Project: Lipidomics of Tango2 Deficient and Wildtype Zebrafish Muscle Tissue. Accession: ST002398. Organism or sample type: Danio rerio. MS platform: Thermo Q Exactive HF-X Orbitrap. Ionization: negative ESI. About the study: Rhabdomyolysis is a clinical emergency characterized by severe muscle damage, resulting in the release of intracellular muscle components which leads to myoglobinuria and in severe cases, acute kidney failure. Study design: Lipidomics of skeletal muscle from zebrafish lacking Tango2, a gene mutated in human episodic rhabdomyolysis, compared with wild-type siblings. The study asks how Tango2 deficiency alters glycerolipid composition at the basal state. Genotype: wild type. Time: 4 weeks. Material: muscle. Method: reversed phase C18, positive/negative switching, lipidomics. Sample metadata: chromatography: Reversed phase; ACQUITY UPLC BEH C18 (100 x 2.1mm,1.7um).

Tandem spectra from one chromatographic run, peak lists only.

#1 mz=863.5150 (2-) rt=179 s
mz:407.0254 ab:45 | mz:435.0197 ab:100 | mz:475.0366 ab:49 | mz:650.0538 ab:66 | mz:701.9448 ab:43 | mz:702.0656 ab:48 | mz:1556.1625 ab:40 | mz:1575.4838 ab:42

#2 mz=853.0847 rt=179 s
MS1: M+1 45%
mz:60.9169 ab:32 | mz:60.9201 ab:44 | mz:166.8354 ab:21 | mz:213.0156 ab:28 | mz:713.2699 ab:26 | mz:853.0865 ab:100

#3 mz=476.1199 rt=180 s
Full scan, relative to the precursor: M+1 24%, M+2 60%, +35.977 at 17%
mz:125.8724 ab:56 | mz:126.8803 ab:24 | mz:141.8675 ab:10 | mz:155.8829 ab:6 | mz:157.8625 ab:12 | mz:168.8913 ab:8 | mz:215.0669 ab:14 | mz:215.0927 ab:3 | mz:279.2335 ab:8 | mz:403.0908 ab:100

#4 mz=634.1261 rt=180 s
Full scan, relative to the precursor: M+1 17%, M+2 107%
mz:104.1371 ab:4 | mz:137.8375 ab:4 | mz:160.8416 ab:92 | mz:205.1574 ab:6 | mz:220.1896 ab:5 | mz:473.2840 ab:39 | mz:599.1573 ab:6 | mz:634.1275 ab:100

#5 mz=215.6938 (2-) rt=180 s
mz:125.8725 ab:100 | mz:126.8803 ab:8 | mz:157.8625 ab:26 | mz:170.8695 ab:4 | mz:194.9875 ab:4 | mz:219.1291 ab:4

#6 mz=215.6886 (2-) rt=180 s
mz:125.8725 ab:100 | mz:126.8802 ab:6 | mz:157.8625 ab:27 | mz:170.8703 ab:5 | mz:219.1134 ab:4

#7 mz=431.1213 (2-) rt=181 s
mz:60.7586 ab:6 | mz:143.0495 ab:7 | mz:160.8417 ab:4 | mz:171.0560 ab:5 | mz:173.0579 ab:36 | mz:187.0972 ab:4 | mz:199.0376 ab:60 | mz:215.8065 ab:29 | mz:231.0113 ab:5 | mz:231.0753 ab:100 | mz:301.6602 ab:5 | mz:391.0003 ab:5 | mz:411.0046 ab:13 | mz:431.1216 ab:13

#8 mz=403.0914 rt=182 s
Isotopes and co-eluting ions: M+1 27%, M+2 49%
mz:125.8726 ab:30 | mz:126.8803 ab:72 | mz:157.8623 ab:5 | mz:160.8424 ab:2 | mz:294.9994 ab:2 | mz:342.9802 ab:3 | mz:362.9897 ab:2 | mz:382.9924 ab:3 | mz:403.0907 ab:100

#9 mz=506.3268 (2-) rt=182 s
mz:60.7982 ab:3 | mz:60.8014 ab:3 | mz:215.4968 ab:5 | mz:215.5235 ab:16 | mz:242.0796 ab:4 | mz:281.2491 ab:100

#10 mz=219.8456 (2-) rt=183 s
mz:129.8666 ab:2 | mz:159.8934 ab:1 | mz:160.8415 ab:3 | mz:161.8565 ab:1 | mz:184.8767 ab:1 | mz:201.8348 ab:1 | mz:201.8791 ab:1 | mz:202.8868 ab:2 | mz:219.8455 ab:100

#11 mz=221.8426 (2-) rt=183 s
mz:60.7843 ab:1 | mz:154.9920 ab:1 | mz:162.8387 ab:4 | mz:176.8366 ab:1 | mz:184.8762 ab:1 | mz:186.8732 ab:1 | mz:202.8870 ab:1 | mz:203.8311 ab:2 | mz:203.8758 ab:1 | mz:204.8842 ab:1 | mz:215.6124 ab:2 | mz:215.6391 ab:2 | mz:219.8454 ab:1 | mz:221.8425 ab:100

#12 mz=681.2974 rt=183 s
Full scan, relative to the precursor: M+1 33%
mz:78.9581 ab:76 | mz:141.9297 ab:8 | mz:143.0107 ab:20 | mz:213.0145 ab:52 | mz:215.2228 ab:76 | mz:215.2493 ab:63 | mz:285.1274 ab:12 | mz:452.0389 ab:42 | mz:453.0338 ab:100 | mz:644.5027 ab:10 | mz:650.0491 ab:14 | mz:653.3047 ab:25 | mz:681.2966 ab:50

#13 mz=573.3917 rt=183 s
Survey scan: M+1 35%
mz:69.8985 ab:3 | mz:90.0905 ab:4 | mz:162.8388 ab:5 | mz:215.2149 ab:35 | mz:215.2413 ab:17 | mz:224.0685 ab:4 | mz:278.9006 ab:4 | mz:288.2933 ab:100 | mz:372.1776 ab:4 | mz:513.3727 ab:5

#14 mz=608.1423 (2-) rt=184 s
mz:60.9187 ab:6 | mz:71.0128 ab:4 | mz:125.8726 ab:100 | mz:126.8800 ab:9 | mz:155.8828 ab:9 | mz:157.8627 ab:26 | mz:196.8863 ab:22 | mz:209.8945 ab:13 | mz:210.9388 ab:25 | mz:430.0442 ab:3 | mz:510.2600 ab:3

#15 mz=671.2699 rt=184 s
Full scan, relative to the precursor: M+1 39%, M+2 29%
mz:61.9375 ab:21 | mz:89.9079 ab:18 | mz:93.9392 ab:19 | mz:219.1525 ab:100 | mz:555.8516 ab:25

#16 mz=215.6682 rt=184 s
mz:157.8628 ab:100 | mz:166.9926 ab:16 | mz:167.9238 ab:10 | mz:170.8713 ab:31 | mz:194.9869 ab:41 | mz:197.1175 ab:14 | mz:198.1227 ab:10

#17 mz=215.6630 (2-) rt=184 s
mz:125.8725 ab:100 | mz:126.8802 ab:8 | mz:157.8626 ab:27 | mz:170.8704 ab:4 | mz:194.9876 ab:4 | mz:219.1132 ab:4

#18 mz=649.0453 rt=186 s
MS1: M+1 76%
mz:213.0143 ab:3 | mz:233.7491 ab:1 | mz:347.0109 ab:3 | mz:367.0209 ab:2 | mz:435.0235 ab:17 | mz:521.0262 ab:2 | mz:580.0477 ab:3 | mz:629.0378 ab:3 | mz:649.0463 ab:100

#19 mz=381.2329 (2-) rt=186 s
mz:60.9190 ab:3 | mz:73.6858 ab:1 | mz:79.9562 ab:2 | mz:96.9592 ab:33 | mz:122.9749 ab:2 | mz:151.0564 ab:1 | mz:154.0524 ab:4 | mz:208.0748 ab:5 | mz:240.0651 ab:4 | mz:301.7079 ab:3 | mz:340.9796 ab:6 | mz:360.9953 ab:3 | mz:365.8288 ab:1 | mz:381.2324 ab:100

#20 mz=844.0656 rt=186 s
mz:60.9146 ab:91 | mz:60.9177 ab:72 | mz:285.3083 ab:46 | mz:473.8106 ab:46 | mz:702.4331 ab:100

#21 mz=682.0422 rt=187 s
mz:75.8976 ab:5 | mz:78.9581 ab:100 | mz:143.0112 ab:13 | mz:213.0149 ab:20 | mz:453.0337 ab:55 | mz:650.0532 ab:6 | mz:653.3022 ab:13 | mz:654.3001 ab:9 | mz:682.0486 ab:23

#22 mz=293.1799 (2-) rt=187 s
mz:96.9592 ab:51 | mz:215.4088 ab:4 | mz:215.4351 ab:6 | mz:252.9878 ab:4 | mz:272.9971 ab:4 | mz:293.1799 ab:100

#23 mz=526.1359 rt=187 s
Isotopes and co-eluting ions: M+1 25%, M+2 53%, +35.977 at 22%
mz:125.8725 ab:68 | mz:126.8803 ab:36 | mz:141.8675 ab:13 | mz:155.8833 ab:5 | mz:157.8622 ab:15 | mz:168.8912 ab:7 | mz:329.2511 ab:5 | mz:453.1071 ab:100

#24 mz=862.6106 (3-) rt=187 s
mz:301.7039 ab:100 | mz:702.3240 ab:61

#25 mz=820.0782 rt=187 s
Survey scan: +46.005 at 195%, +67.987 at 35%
mz:58.9727 ab:15 | mz:60.9173 ab:40 | mz:89.9257 ab:14 | mz:122.8516 ab:14 | mz:165.9459 ab:13 | mz:207.7733 ab:15 | mz:385.1427 ab:20 | mz:702.1473 ab:15 | mz:702.3896 ab:28 | mz:820.0750 ab:100

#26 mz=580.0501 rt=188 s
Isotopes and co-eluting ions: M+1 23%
mz:72.0195 ab:1 | mz:78.9582 ab:1 | mz:123.9347 ab:1 | mz:161.9221 ab:1 | mz:219.0271 ab:2 | mz:219.0515 ab:1 | mz:278.0671 ab:1 | mz:296.8252 ab:1 | mz:367.0363 ab:10 | mz:491.0430 ab:2 | mz:559.0362 ab:2 | mz:560.0445 ab:3 | mz:580.0504 ab:100

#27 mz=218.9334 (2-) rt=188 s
mz:60.5651 ab:15 | mz:129.8665 ab:27 | mz:132.9898 ab:19 | mz:154.9922 ab:16 | mz:160.8408 ab:45 | mz:170.9876 ab:34 | mz:174.9895 ab:100 | mz:175.0372 ab:16 | mz:178.9924 ab:40 | mz:190.9917 ab:29 | mz:198.9814 ab:39 | mz:198.9996 ab:58 | mz:201.8346 ab:26 | mz:201.8794 ab:19

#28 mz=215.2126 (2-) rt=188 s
mz:122.8927 ab:3 | mz:125.8725 ab:100 | mz:126.8804 ab:7 | mz:128.9953 ab:4 | mz:153.1282 ab:4 | mz:157.8627 ab:27 | mz:159.0428 ab:5 | mz:166.9922 ab:10 | mz:170.8707 ab:4 | mz:182.8594 ab:7 | mz:194.9873 ab:18 | mz:195.0076 ab:4 | mz:197.1179 ab:4 | mz:219.1279 ab:6

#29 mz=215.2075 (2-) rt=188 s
mz:60.9224 ab:4 | mz:116.9953 ab:4 | mz:122.8936 ab:4 | mz:125.8725 ab:100 | mz:126.8804 ab:8 | mz:128.9952 ab:4 | mz:153.1282 ab:5 | mz:157.8624 ab:31 | mz:159.0425 ab:5 | mz:166.9925 ab:11 | mz:170.8702 ab:6 | mz:182.8590 ab:7 | mz:194.9876 ab:23 | mz:195.0057 ab:5

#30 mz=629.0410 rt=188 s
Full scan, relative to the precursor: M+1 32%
mz:60.9210 ab:4 | mz:215.0716 ab:29 | mz:416.0212 ab:2 | mz:540.0316 ab:2 | mz:609.0388 ab:2 | mz:629.0395 ab:100

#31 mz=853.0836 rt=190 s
mz:337.6748 ab:100 | mz:359.7384 ab:99 | mz:658.8630 ab:97

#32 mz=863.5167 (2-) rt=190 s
mz:213.0124 ab:20 | mz:216.5724 ab:100 | mz:301.7029 ab:17 | mz:367.0165 ab:17 | mz:435.0237 ab:58 | mz:580.0516 ab:18 | mz:650.0515 ab:23

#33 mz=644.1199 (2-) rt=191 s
mz:54.3767 ab:7 | mz:60.8556 ab:13 | mz:60.8589 ab:15 | mz:78.8116 ab:8 | mz:116.6766 ab:7 | mz:125.8724 ab:44 | mz:129.8916 ab:7 | mz:130.5273 ab:8 | mz:142.0468 ab:8 | mz:157.8631 ab:11 | mz:196.8867 ab:9 | mz:209.8931 ab:8 | mz:215.2622 ab:100 | mz:241.6777 ab:8

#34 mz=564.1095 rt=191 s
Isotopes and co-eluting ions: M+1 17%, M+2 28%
mz:125.8727 ab:36 | mz:126.8803 ab:22 | mz:127.8691 ab:49 | mz:128.8779 ab:30 | mz:159.8594 ab:16 | mz:200.8885 ab:10 | mz:202.0738 ab:9 | mz:219.0372 ab:46 | mz:227.2249 ab:10 | mz:279.2337 ab:11 | mz:287.0348 ab:11 | mz:453.1077 ab:52 | mz:455.1052 ab:100 | mz:557.9187 ab:11

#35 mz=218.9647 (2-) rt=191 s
mz:60.8546 ab:15 | mz:128.8691 ab:11 | mz:129.8663 ab:19 | mz:132.9893 ab:15 | mz:160.8415 ab:44 | mz:170.9870 ab:26 | mz:174.9895 ab:70 | mz:175.0369 ab:17 | mz:178.9933 ab:31 | mz:190.9911 ab:26 | mz:198.9817 ab:22 | mz:198.9990 ab:56 | mz:201.8342 ab:34 | mz:215.2739 ab:100

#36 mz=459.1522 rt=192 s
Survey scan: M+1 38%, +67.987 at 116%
mz:216.0116 ab:17 | mz:245.0910 ab:100 | mz:459.1531 ab:22

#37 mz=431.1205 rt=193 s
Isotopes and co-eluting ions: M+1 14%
mz:60.9201 ab:7 | mz:160.8432 ab:3 | mz:171.0562 ab:8 | mz:173.0580 ab:41 | mz:199.0162 ab:4 | mz:199.0374 ab:70 | mz:231.0101 ab:6 | mz:231.0752 ab:100 | mz:301.7100 ab:5 | mz:390.9943 ab:8 | mz:411.0046 ab:13 | mz:412.0109 ab:3 | mz:431.1184 ab:17

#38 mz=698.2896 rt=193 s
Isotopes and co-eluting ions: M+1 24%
mz:60.9145 ab:22 | mz:60.9176 ab:24 | mz:61.9873 ab:100 | mz:201.1295 ab:14

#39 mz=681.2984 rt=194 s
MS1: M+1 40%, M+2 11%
mz:78.9581 ab:100 | mz:126.9168 ab:4 | mz:203.0206 ab:4 | mz:213.0160 ab:10 | mz:215.2226 ab:17 | mz:215.2487 ab:37 | mz:285.1276 ab:14 | mz:447.1368 ab:13 | mz:452.0367 ab:7 | mz:453.0337 ab:16 | mz:650.0606 ab:5 | mz:653.3046 ab:27 | mz:664.5737 ab:4 | mz:681.2983 ab:56

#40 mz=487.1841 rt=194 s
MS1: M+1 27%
mz:73.0397 ab:72 | mz:83.0766 ab:3 | mz:85.0396 ab:7 | mz:173.0587 ab:7 | mz:197.9886 ab:3 | mz:219.0419 ab:17 | mz:259.1067 ab:100 | mz:289.2954 ab:5 | mz:294.8899 ab:3 | mz:404.6818 ab:3 | mz:426.9893 ab:4 | mz:487.1829 ab:61

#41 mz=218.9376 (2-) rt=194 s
mz:60.5694 ab:14 | mz:129.8666 ab:15 | mz:154.9926 ab:17 | mz:160.8420 ab:52 | mz:161.8560 ab:12 | mz:170.9867 ab:30 | mz:174.9896 ab:100 | mz:175.0369 ab:16 | mz:178.9926 ab:39 | mz:184.8764 ab:13 | mz:190.9911 ab:20 | mz:198.9816 ab:42 | mz:199.0004 ab:52 | mz:201.8350 ab:33

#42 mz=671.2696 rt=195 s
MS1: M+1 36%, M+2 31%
mz:51.6629 ab:8 | mz:60.7842 ab:20 | mz:67.2349 ab:10 | mz:92.9391 ab:10 | mz:119.1368 ab:9 | mz:169.6726 ab:10 | mz:182.3215 ab:9 | mz:193.1430 ab:10 | mz:215.6317 ab:100 | mz:215.6584 ab:18

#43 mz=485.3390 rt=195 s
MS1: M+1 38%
mz:96.9593 ab:4 | mz:288.2932 ab:100

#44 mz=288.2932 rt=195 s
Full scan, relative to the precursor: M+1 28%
mz:78.0006 ab:1 | mz:160.8423 ab:1 | mz:215.8307 ab:3 | mz:215.8569 ab:4 | mz:240.2057 ab:1 | mz:240.9883 ab:1 | mz:248.9980 ab:1 | mz:263.2983 ab:1 | mz:268.9841 ab:2 | mz:288.2931 ab:100

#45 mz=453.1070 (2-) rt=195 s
mz:60.7521 ab:4 | mz:60.7551 ab:4 | mz:125.8725 ab:40 | mz:126.8803 ab:85 | mz:139.8885 ab:4 | mz:157.8617 ab:7 | mz:183.8777 ab:6 | mz:215.8350 ab:22 | mz:255.2327 ab:7 | mz:256.2371 ab:3 | mz:392.9850 ab:4 | mz:409.3648 ab:3 | mz:412.9913 ab:3 | mz:453.1049 ab:100

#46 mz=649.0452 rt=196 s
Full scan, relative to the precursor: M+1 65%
mz:52.8972 ab:1 | mz:60.9195 ab:3 | mz:77.1002 ab:1 | mz:190.1090 ab:1 | mz:213.0130 ab:3 | mz:347.0125 ab:4 | mz:367.0192 ab:3 | mz:435.0228 ab:20 | mz:580.0486 ab:3 | mz:629.0377 ab:4 | mz:649.0459 ab:100

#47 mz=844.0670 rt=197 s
mz:74.0223 ab:27 | mz:181.0016 ab:23 | mz:218.9706 ab:100 | mz:328.3561 ab:25 | mz:389.0122 ab:29 | mz:407.9969 ab:26 | mz:599.7554 ab:27 | mz:844.0719 ab:30

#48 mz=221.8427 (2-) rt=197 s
mz:123.9008 ab:1 | mz:154.9921 ab:1 | mz:162.8387 ab:6 | mz:176.8366 ab:1 | mz:177.0337 ab:1 | mz:186.8728 ab:1 | mz:194.0412 ab:1 | mz:202.8870 ab:1 | mz:203.8319 ab:2 | mz:203.8756 ab:1 | mz:204.8834 ab:1 | mz:218.9564 ab:2 | mz:219.8455 ab:1 | mz:221.8425 ab:100

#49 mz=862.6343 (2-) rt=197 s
mz:60.9167 ab:83 | mz:90.9859 ab:28 | mz:99.6226 ab:24 | mz:159.2618 ab:26 | mz:193.6113 ab:26 | mz:213.0143 ab:100 | mz:278.9146 ab:27 | mz:316.8066 ab:26 | mz:355.3482 ab:26 | mz:407.0334 ab:32 | mz:702.3160 ab:51

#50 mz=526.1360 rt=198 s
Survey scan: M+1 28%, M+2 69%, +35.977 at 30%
mz:125.8725 ab:64 | mz:126.8803 ab:38 | mz:141.8674 ab:12 | mz:155.8831 ab:7 | mz:157.8627 ab:16 | mz:159.8783 ab:4 | mz:168.8914 ab:8 | mz:453.1067 ab:100

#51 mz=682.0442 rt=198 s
mz:78.9580 ab:100 | mz:84.8786 ab:7 | mz:143.0105 ab:18 | mz:213.0146 ab:20 | mz:219.1382 ab:26 | mz:234.1729 ab:8 | mz:285.1276 ab:14 | mz:285.1598 ab:7 | mz:447.1340 ab:10 | mz:453.0350 ab:53 | mz:650.0504 ab:12 | mz:653.2968 ab:19 | mz:654.3082 ab:15 | mz:682.0435 ab:33

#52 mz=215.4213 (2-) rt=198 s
mz:60.6242 ab:3 | mz:125.8724 ab:100 | mz:126.8801 ab:7 | mz:128.9953 ab:4 | mz:157.8626 ab:23 | mz:159.0416 ab:4 | mz:166.9919 ab:8 | mz:182.8599 ab:4 | mz:194.9871 ab:14 | mz:195.0061 ab:4 | mz:217.5352 ab:10

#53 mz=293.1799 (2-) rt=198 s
mz:60.5657 ab:2 | mz:92.9947 ab:2 | mz:96.9591 ab:49 | mz:219.1212 ab:4 | mz:244.9840 ab:2 | mz:252.9905 ab:3 | mz:272.9977 ab:4 | mz:293.1798 ab:100

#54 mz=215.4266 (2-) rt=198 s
mz:116.9949 ab:3 | mz:125.8724 ab:100 | mz:126.8805 ab:8 | mz:157.8624 ab:27 | mz:159.0420 ab:4 | mz:166.9922 ab:12 | mz:170.8706 ab:4 | mz:182.8595 ab:5 | mz:194.9870 ab:15 | mz:195.0067 ab:4 | mz:197.1183 ab:3 | mz:219.1254 ab:6

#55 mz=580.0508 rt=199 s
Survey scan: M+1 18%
mz:60.9229 ab:2 | mz:60.9260 ab:1 | mz:78.9579 ab:1 | mz:105.9160 ab:1 | mz:116.9008 ab:1 | mz:215.0687 ab:4 | mz:215.0949 ab:8 | mz:367.0355 ab:9 | mz:382.3700 ab:1 | mz:491.0487 ab:1 | mz:559.0342 ab:1 | mz:560.0440 ab:1 | mz:580.0500 ab:100

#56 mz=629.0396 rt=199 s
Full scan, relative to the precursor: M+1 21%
mz:207.0838 ab:2 | mz:216.2392 ab:2 | mz:219.1439 ab:6 | mz:270.1655 ab:2 | mz:276.8216 ab:2 | mz:284.9484 ab:1 | mz:322.9671 ab:1 | mz:345.0338 ab:1 | mz:347.0098 ab:2 | mz:481.0012 ab:2 | mz:629.0396 ab:100

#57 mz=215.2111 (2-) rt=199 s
mz:60.5657 ab:4 | mz:125.8724 ab:100 | mz:126.8802 ab:8 | mz:128.9948 ab:5 | mz:153.1273 ab:4 | mz:157.8624 ab:27 | mz:159.0423 ab:3 | mz:166.9921 ab:13 | mz:170.8698 ab:6 | mz:182.8578 ab:8 | mz:194.9870 ab:24 | mz:195.0068 ab:6 | mz:219.1303 ab:6 | mz:219.1559 ab:4

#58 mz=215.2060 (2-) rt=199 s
mz:60.9209 ab:5 | mz:116.9948 ab:3 | mz:125.8725 ab:100 | mz:126.8801 ab:8 | mz:128.9948 ab:5 | mz:157.8626 ab:25 | mz:159.0415 ab:4 | mz:166.9919 ab:11 | mz:170.8702 ab:4 | mz:182.8592 ab:7 | mz:194.9871 ab:22 | mz:195.0065 ab:5 | mz:197.1179 ab:4

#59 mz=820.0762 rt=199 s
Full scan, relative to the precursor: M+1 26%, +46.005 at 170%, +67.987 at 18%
mz:60.9176 ab:35 | mz:396.2754 ab:13 | mz:531.8178 ab:12 | mz:702.1995 ab:17 | mz:820.0739 ab:100

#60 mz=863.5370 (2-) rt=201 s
mz:215.8350 ab:36 | mz:215.8615 ab:100 | mz:367.0124 ab:15 | mz:387.0222 ab:20 | mz:435.0229 ab:53 | mz:580.0472 ab:16 | mz:650.0533 ab:20 | mz:844.0720 ab:15
